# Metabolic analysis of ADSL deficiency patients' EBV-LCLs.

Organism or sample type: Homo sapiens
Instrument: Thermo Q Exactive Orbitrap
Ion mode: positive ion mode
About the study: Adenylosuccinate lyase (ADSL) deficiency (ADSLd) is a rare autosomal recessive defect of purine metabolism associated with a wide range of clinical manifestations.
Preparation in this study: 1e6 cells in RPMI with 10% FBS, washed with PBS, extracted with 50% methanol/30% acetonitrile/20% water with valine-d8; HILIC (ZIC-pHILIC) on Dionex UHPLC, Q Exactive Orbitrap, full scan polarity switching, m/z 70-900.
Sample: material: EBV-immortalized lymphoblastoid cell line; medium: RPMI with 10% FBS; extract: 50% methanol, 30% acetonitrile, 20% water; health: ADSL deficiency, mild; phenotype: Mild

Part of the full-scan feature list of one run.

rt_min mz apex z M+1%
7.75 209.154 8.2e4 - -
7.77 405.200 4.7e5 - -
7.77 86.096 2.6e5 - -
7.77 248.170 2.5e5 - -
7.77 130.159 2.1e5 - -
7.77 146.125 1.2e5 - -
7.79 144.928 1.8e5 - -
7.79 215.175 1.7e5 - -
7.79 256.059 1.6e5 - -
7.79 146.128 1.5e5 - -
7.79 191.103 9.7e4 - -
7.82 146.124 3.5e5 - -
7.82 146.100 2.1e5 - -
7.82 200.173 2.0e5 - -
7.82 147.115 1.8e5 - -
7.82 274.910 1.5e5 - -
7.82 146.137 8.0e4 - -
7.82 101.075 8.0e4 - -
7.84 250.988 1.5e5 - -
7.84 210.170 1.3e5 - -
7.84 184.133 9.9e4 - -
7.84 214.144 8.3e4 - -
7.84 282.170 8.0e4 - -
7.86 204.087 2.4e5 - -
7.86 125.084 1.3e5 - -
7.86 288.225 1.2e5 - -
7.86 140.071 1.1e5 - -
7.88 211.144 2.0e5 - -
7.88 142.086 1.9e5 - -
7.88 147.022 1.2e5 - -
7.88 203.139 1.1e5 - -
7.88 239.089 1.1e5 - -
7.88 87.044 1.1e5 - -
7.88 283.175 1.1e5 - -
7.88 101.067 9.1e4 - -
7.88 199.180 8.2e4 - -
7.88 208.119 7.9e4 - -
7.90 146.112 3.1e5 - -
7.94 146.113 3.2e5 - -
7.94 335.158 1.6e5 - -
